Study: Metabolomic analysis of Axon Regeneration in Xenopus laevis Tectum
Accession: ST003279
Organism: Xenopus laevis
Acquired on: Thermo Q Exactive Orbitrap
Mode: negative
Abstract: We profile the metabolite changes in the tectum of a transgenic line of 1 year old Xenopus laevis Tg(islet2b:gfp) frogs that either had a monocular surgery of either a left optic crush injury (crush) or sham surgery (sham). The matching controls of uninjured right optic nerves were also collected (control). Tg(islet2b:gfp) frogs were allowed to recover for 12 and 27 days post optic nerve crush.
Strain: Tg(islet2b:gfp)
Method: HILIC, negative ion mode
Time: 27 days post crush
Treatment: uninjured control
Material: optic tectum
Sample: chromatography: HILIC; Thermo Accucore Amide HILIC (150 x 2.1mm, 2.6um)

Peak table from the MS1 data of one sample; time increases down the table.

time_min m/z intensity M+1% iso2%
2.14 170.023 1.8e4 - -
2.14 180.899 1.7e4 - -
2.14 138.859 1.5e4 - -
2.14 172.867 1.1e4 - -
2.14 211.065 9.8e3 - -
2.14 129.975 8.5e3 - -
2.14 161.849 8.4e3 - -
2.14 199.800 8.3e3 - -
2.14 277.131 8.1e3 - -
2.14 146.938 7.1e3 - -
2.14 180.052 7.0e3 - -
2.14 179.840 6.5e3 - -
2.14 253.827 6.4e3 - -
2.14 201.821 6.3e3 - -
2.14 136.909 5.9e3 - -
2.14 299.772 5.3e3 - -
2.14 251.787 5.2e3 - -
2.14 159.844 5.2e3 - -
2.14 181.837 5.1e3 - -
2.14 163.846 5.1e3 - -
2.14 182.896 4.8e3 - -
2.14 199.823 4.8e3 - -
2.14 231.810 4.1e3 - -
2.14 157.862 4.0e3 - -
2.14 98.948 3.9e3 - -
2.14 303.767 3.6e3 - -
2.14 169.873 3.6e3 - -
2.14 408.179 3.4e3 - -
2.14 128.877 3.3e3 - -
2.14 213.973 3.3e3 - -
2.14 225.897 3.3e3 - -
2.14 210.783 3.1e3 - -
2.14 219.845 3.0e3 - -
2.14 258.916 2.8e3 - -
2.14 427.108 2.5e3 - -
2.16 312.973 4.8e3 - -
2.16 131.035 3.5e3 - -
2.16 87.733 3.1e3 - -
2.16 209.004 2.7e3 - -
2.17 224.983 9.8e3 - -
2.23 134.046 5.9e4 6 -
2.23 82.953 5.3e4 - -
2.23 186.103 5.0e4 - -
2.23 200.805 3.1e4 - -
2.23 170.023 2.5e4 - -
2.23 248.961 2.2e4 - -
2.23 112.982 1.3e4 - -
2.23 181.837 7.3e3 - -
2.23 253.018 7.0e3 - -
2.23 288.088 6.1e3 - -
2.23 321.103 5.8e3 - -
2.23 368.084 4.5e3 - -
2.23 231.946 4.4e3 - -
2.23 197.779 4.4e3 - -
2.23 157.862 4.2e3 - -
2.23 286.090 4.2e3 - -
2.23 112.972 4.1e3 - -
2.23 172.081 3.6e3 - -
2.23 834.509 3.4e3 - -
2.23 87.728 3.3e3 - -
2.23 172.064 3.3e3 - -
2.23 233.943 3.2e3 - -
2.23 459.177 3.0e3 - -
2.23 432.097 2.9e3 - -
2.23 238.932 2.7e3 - -
2.23 197.837 2.7e3 - -
2.23 232.932 2.6e3 - -
2.23 204.793 2.4e3 - -
2.24 595.326 3.1e3 - -
2.24 789.561 2.6e3 - -
2.26 107.993 4.0e4 - -
2.26 187.860 3.7e4 - -
2.26 190.928 3.5e4 - -
2.26 209.833 3.2e4 - -
2.26 128.959 2.9e4 - -
2.26 180.972 2.9e4 - -
2.26 126.921 2.6e4 - -
2.26 191.000 2.5e4 - -
2.26 102.956 1.6e4 - -
2.26 197.813 1.5e4 - -
2.26 170.870 1.4e4 - -
2.26 129.975 9.8e3 - -
2.26 118.013 9.1e3 - -
2.26 197.042 8.1e3 - -
2.26 197.815 7.6e3 - -
2.26 316.948 7.6e3 - -
2.26 196.947 6.8e3 - -
2.26 182.896 6.7e3 - -
2.26 305.963 6.1e3 - -
2.26 104.953 6.1e3 - -
2.26 107.985 5.9e3 - -
2.26 191.855 5.5e3 - -
2.26 264.935 5.2e3 - -
2.26 221.852 5.2e3 - -
2.26 267.953 4.0e3 - -
2.26 119.946 3.6e3 - -
2.26 261.813 3.3e3 - -
2.26 117.018 3.1e3 - -
2.26 87.726 2.6e3 - -
2.26 194.924 2.6e3 - -
2.26 789.580 2.5e3 - -
2.26 135.075 2.3e3 - -
2.28 200.119 3.2e4 - -
2.28 381.160 3.1e4 23 -
2.28 259.817 2.5e4 - -
2.28 158.846 1.8e4 - -
2.28 172.084 1.6e4 - -
2.28 231.932 1.5e4 - -
2.28 206.012 1.4e4 - -
2.28 195.806 1.4e4 - -
2.28 157.872 1.4e4 - -
2.28 180.899 1.3e4 - -
2.28 248.040 8.9e3 - -
2.28 172.020 6.9e3 - -
2.28 245.947 6.7e3 - -
2.28 157.870 6.7e3 - -
2.28 189.931 6.5e3 - -
2.28 210.071 2.5e3 - -
2.30 68.994 4.6e4 - -
2.30 144.991 2.4e4 - -
2.30 194.988 1.9e4 - -
2.30 179.980 3.8e3 - -
2.30 332.123 3.4e3 - -
2.37 144.991 2.1e4 - -
2.37 174.088 2.6e3 - -
2.38 139.001 6.1e4 - -
2.38 164.835 5.7e4 - -
2.38 107.993 2.7e4 - -
2.38 105.959 1.7e4 - -
2.38 199.810 7.8e3 - -
2.38 80.973 6.6e3 - -
2.38 267.748 3.6e3 - -
2.38 384.161 3.2e3 - -
2.42 186.103 4.9e4 - -
2.42 84.989 1.5e4 - -
2.42 172.083 1.4e4 - -
2.42 224.983 1.4e4 - -
2.42 199.799 5.8e3 - -
2.42 288.088 5.5e3 - -
2.42 286.089 4.8e3 - -
2.42 231.945 2.4e3 - -
2.44 176.817 5.7e4 - -
2.44 198.808 5.5e4 - -
2.44 200.119 4.4e4 - -
2.44 136.861 3.6e4 - -
2.44 186.001 3.6e4 6 -
2.44 190.928 3.5e4 - -
2.44 187.860 3.4e4 - -
2.44 128.959 3.4e4 - -
2.44 180.972 2.7e4 - -
2.44 144.991 2.5e4 - -
2.44 189.858 2.3e4 - -
2.44 137.008 2.2e4 - -
2.44 259.816 2.0e4 - -
2.44 138.859 1.8e4 - -
2.44 180.899 1.5e4 - -
2.44 170.023 1.5e4 - -
2.44 248.961 1.5e4 - -
2.44 123.901 1.4e4 - -
2.44 231.932 1.4e4 - -
2.44 170.870 1.3e4 - -
2.44 189.931 9.7e3 - -
2.44 102.956 9.4e3 - -
2.44 204.791 9.2e3 - -
2.44 129.975 9.2e3 - -
2.44 118.014 9.1e3 - -
2.44 148.952 9.0e3 - -
2.44 208.987 8.6e3 - -
2.44 196.947 7.9e3 - -
2.44 221.800 7.9e3 - -
2.44 325.185 7.6e3 - -
2.44 219.855 7.3e3 - -
2.44 161.849 6.8e3 - -
2.44 316.948 6.7e3 - -
2.44 392.193 6.6e3 - -
2.44 305.963 6.4e3 - -
2.44 125.899 6.4e3 - -
2.44 231.071 6.4e3 - -
2.44 245.947 6.2e3 - -
2.44 223.798 6.1e3 - -
2.44 157.862 5.4e3 - -
2.44 203.844 5.4e3 - -
2.44 218.008 4.5e3 - -
2.44 170.943 4.5e3 - -
2.44 249.942 4.1e3 - -
2.44 152.925 3.6e3 - -
2.44 131.035 3.3e3 - -
2.44 159.859 3.0e3 - -
2.44 164.102 2.7e3 - -
2.44 197.963 2.5e3 - -
2.44 238.932 2.4e3 - -
2.45 172.094 3.4e3 - -
2.47 172.084 1.4e4 - -
2.47 156.056 8.4e3 - -
2.47 459.177 2.6e3 - -
2.49 186.001 2.5e4 - -
2.49 164.004 2.0e4 - -
2.49 91.004 1.6e4 - -
2.49 138.005 1.1e4 - -
2.49 215.138 8.4e3 - -
2.49 172.092 6.5e3 - -
2.49 125.898 4.5e3 - -
2.49 160.838 4.2e3 - -
2.49 288.087 3.5e3 - -
2.49 112.996 3.0e3 - -
2.51 789.532 2.9e3 - -
2.58 128.959 3.5e4 - -
2.58 135.970 3.2e4 - -
2.58 178.815 3.1e4 - -
2.58 259.816 3.0e4 - -
2.58 181.036 2.7e4 - -
2.58 194.988 2.1e4 - -
2.58 248.961 2.0e4 - -
2.58 180.899 1.9e4 - -
2.58 231.932 1.9e4 - -
2.58 197.803 1.8e4 - -
2.58 158.846 1.7e4 - -
2.58 189.858 1.6e4 - -
2.58 105.959 1.6e4 - -
2.58 195.805 1.5e4 - -
2.58 138.859 1.4e4 - -
2.58 129.975 1.3e4 - -
2.58 218.103 1.2e4 - -
2.58 170.870 1.2e4 - -
2.58 189.931 1.1e4 - -
2.58 146.938 1.1e4 - -
2.58 199.799 8.5e3 - -
2.58 170.023 8.3e3 - -
2.58 204.791 8.0e3 - -
2.58 177.844 7.7e3 - -
2.58 384.936 6.5e3 - -
2.58 206.789 6.4e3 - -
2.58 221.852 6.3e3 - -
2.58 118.013 6.1e3 - -
2.58 258.819 6.0e3 - -
2.58 215.868 5.8e3 - -
2.58 115.003 5.5e3 - -
2.58 286.071 5.0e3 - -
2.58 179.841 4.1e3 - -
2.58 78.918 3.9e3 - -
2.58 159.844 3.7e3 - -
2.58 169.873 3.6e3 - -
2.58 126.880 3.6e3 - -
2.58 309.067 3.2e3 - -
2.58 172.020 2.6e3 - -
2.58 293.176 2.4e3 - -
2.59 112.983 1.6e4 - -
2.61 82.971 4.8e4 - -
2.61 164.004 2.4e4 - -
2.68 181.036 3.7e4 - -
2.68 172.091 2.8e4 - -
2.68 180.972 2.8e4 - -
2.68 135.970 2.7e4 - -
2.68 248.961 2.3e4 - -
2.68 172.084 2.0e4 - -
2.68 156.056 1.6e4 - -
2.68 197.813 1.5e4 - -
2.68 231.071 1.2e4 - -
2.68 173.004 1.0e4 - -
2.68 138.005 9.2e3 - -
2.68 316.948 8.8e3 - -
2.68 203.018 8.5e3 - -
2.68 172.094 5.9e3 - -
2.68 160.838 5.4e3 - -
2.68 332.922 5.1e3 - -
2.68 378.945 4.3e3 - -
2.68 209.004 3.7e3 - -
2.68 150.941 3.0e3 - -
2.68 149.010 2.5e3 - -
2.70 68.994 4.6e4 - -
2.70 144.991 2.3e4 - -
2.70 186.001 2.2e4 - -
2.70 288.088 5.5e3 - -
2.70 105.018 3.6e3 - -
2.71 171.007 4.2e4 - -
2.71 128.959 3.6e4 - -
2.71 137.008 2.4e4 - -
2.71 197.803 1.6e4 - -
2.71 129.975 1.3e4 - -
2.71 160.843 1.1e4 - -
2.71 254.080 1.0e4 - -
2.71 188.897 9.6e3 - -
2.71 172.867 8.7e3 - -
2.71 264.935 7.4e3 - -
2.71 224.827 6.9e3 - -
2.71 302.065 6.7e3 - -
2.71 199.800 6.6e3 - -
2.71 271.006 5.7e3 - -
2.71 256.077 4.4e3 - -
2.71 190.054 4.4e3 - -
2.71 232.929 4.3e3 - -
2.71 218.992 4.3e3 - -
2.71 197.963 3.7e3 - -
2.71 169.873 3.5e3 - -
2.73 248.973 3.3e3 - -
2.77 107.993 2.7e4 - -
2.77 102.956 1.2e4 - -
2.77 104.953 3.6e3 - -
2.78 162.835 4.1e3 - -
2.82 87.723 2.6e3 - -
2.84 194.988 1.8e4 - -
2.87 128.959 5.6e4 - -
2.87 186.001 5.0e4 - -
2.87 190.928 4.4e4 - -
2.87 171.007 4.3e4 - -
2.87 107.993 3.7e4 - -
2.87 93.007 3.6e4 - -
2.87 180.973 3.1e4 - -
2.87 135.970 3.0e4 - -
2.87 218.103 2.7e4 - -
2.87 248.961 1.9e4 - -
2.87 105.018 1.7e4 - -
2.87 172.867 1.5e4 - -
2.87 118.014 1.4e4 - -
2.87 254.080 1.3e4 - -
2.87 245.947 1.2e4 - -
2.87 102.956 1.2e4 - -
2.87 219.855 1.2e4 - -
2.87 221.852 1.2e4 - -
2.87 173.004 1.1e4 - -
2.87 188.897 1.1e4 - -
2.87 166.832 8.9e3 - -
2.87 203.844 8.6e3 - -
2.87 256.822 8.4e3 - -
2.87 380.942 6.9e3 - -
2.87 190.894 6.2e3 - -
2.87 157.862 5.9e3 - -
2.87 130.956 5.9e3 - -
2.87 161.849 5.4e3 - -
2.87 172.027 4.4e3 - -
2.87 238.093 4.3e3 - -
2.87 300.093 3.5e3 - -
2.87 172.941 3.3e3 - -
2.87 87.727 3.3e3 - -
2.87 195.838 3.0e3 - -
2.87 325.108 2.6e3 - -
2.87 423.223 2.5e3 - -
2.87 197.836 2.4e3 - -
2.94 244.985 6.0e4 - -
2.94 189.857 5.2e4 - -
2.94 172.083 5.1e4 - -
2.94 172.091 4.4e4 - -
2.94 197.802 3.3e4 - -
2.94 156.056 3.2e4 10 -
2.94 171.007 3.2e4 - -
2.94 172.090 3.2e4 - -
2.94 144.991 2.9e4 - -
2.94 195.806 2.8e4 - -
2.94 218.103 2.5e4 - -
2.94 194.988 2.3e4 - -
2.94 168.989 2.2e4 - -
2.94 197.812 1.9e4 - -
2.94 105.959 1.9e4 - -
2.94 228.994 1.8e4 - -
2.94 138.859 1.8e4 - -
2.94 288.088 1.3e4 - -
2.94 294.982 1.3e4 - -
2.94 173.094 1.2e4 - -
2.94 231.071 1.1e4 - -
2.94 286.072 1.1e4 - -
2.94 254.080 1.0e4 - -
2.94 202.802 9.5e3 - -
2.94 195.804 8.7e3 - -
2.94 433.236 8.2e3 - -
2.94 172.080 7.7e3 - -
2.94 179.841 7.7e3 - -
2.94 302.065 7.3e3 - -
2.94 224.077 7.3e3 - -
2.94 423.207 6.6e3 - -
2.94 131.035 6.3e3 - -
2.94 117.020 6.2e3 - -
2.94 378.945 6.2e3 - -
2.94 261.813 5.9e3 - -
2.94 180.989 5.6e3 - -
2.94 199.811 5.5e3 - -
2.94 178.833 4.3e3 - -
2.94 486.069 4.3e3 - -
2.94 299.100 3.1e3 - -
2.94 223.083 3.1e3 - -
2.94 239.763 2.9e3 - -
2.94 237.099 2.7e3 - -
2.94 112.991 2.5e3 - -
2.94 87.724 2.4e3 - -
2.94 164.102 2.4e3 - -
2.96 344.979 2.3e4 - -
2.96 262.976 1.1e4 - -
2.96 362.970 6.7e3 - -
2.96 118.991 4.1e3 - -
2.96 91.876 2.6e3 - -
2.96 112.997 2.5e3 - -
2.99 107.993 5.4e4 - -
2.99 172.867 3.6e4 - -
2.99 105.018 3.1e4 - -
2.99 182.896 2.1e4 - -
2.99 129.975 2.0e4 - -
2.99 176.817 1.9e4 - -
2.99 316.948 1.7e4 - -
2.99 118.013 1.7e4 - -
2.99 102.956 1.5e4 - -
2.99 196.946 1.5e4 - -
